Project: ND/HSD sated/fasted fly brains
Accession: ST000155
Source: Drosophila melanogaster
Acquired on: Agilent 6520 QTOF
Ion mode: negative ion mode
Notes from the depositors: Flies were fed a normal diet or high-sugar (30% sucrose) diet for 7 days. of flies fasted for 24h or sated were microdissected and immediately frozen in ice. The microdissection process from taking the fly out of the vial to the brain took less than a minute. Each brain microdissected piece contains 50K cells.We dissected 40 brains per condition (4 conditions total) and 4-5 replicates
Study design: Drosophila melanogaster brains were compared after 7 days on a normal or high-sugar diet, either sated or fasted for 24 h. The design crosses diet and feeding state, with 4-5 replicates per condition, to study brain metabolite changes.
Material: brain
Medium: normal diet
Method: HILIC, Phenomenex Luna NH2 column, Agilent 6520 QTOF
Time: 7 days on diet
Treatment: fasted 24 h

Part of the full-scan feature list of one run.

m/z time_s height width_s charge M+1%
249.029 381 1.6e3 21 - -
423.038 381 1.0e3 20 - -
292.893 381 8.7e2 17 - -
717.533 381 8.3e2 25 - -
730.573 381 7.2e2 10 - -
421.037 382 8.4e2 5 - -
239.204 382 8.2e2 6 - -
254.905 383 1.0e3 21 - -
744.550 384 1.2e3 120 - -
177.039 384 9.4e2 16 - -
712.489 384 9.3e2 35 - -
221.066 384 7.9e2 12 - -
225.070 384 7.6e2 16 - -
285.099 385 2.0e3 37 - -
717.523 385 7.8e2 65 - -
284.267 385 6.9e2 34 - -
247.044 386 2.3e3 31 - -
270.879 386 1.3e3 22 - -
194.939 387 2.5e3 76 - -
138.018 387 8.3e2 28 - -
176.981 388 1.1e3 9 - -
176.930 388 9.5e2 23 - -
154.049 388 7.4e2 37 - -
352.856 388 6.9e2 26 - -
209.069 389 7.1e2 24 - -
112.986 390 1.0e3 18 - -
282.084 391 1.7e3 43 - -
193.054 391 1.4e3 45 - -
481.257 393 1.5e3 45 1 37
234.919 393 7.2e2 25 - -
685.375 394 9.5e2 40 - -
208.070 395 1.6e3 192 - -
421.041 395 7.4e2 26 - -
135.970 396 8.1e2 35 - -
115.069 397 1.7e3 18 - -
1030.013 397 1.0e3 153 - -
254.903 397 8.5e2 15 - -
958.970 397 8.0e2 71 - -
172.012 398 7.1e2 13 - -
161.044 399 1.9e3 105 - -
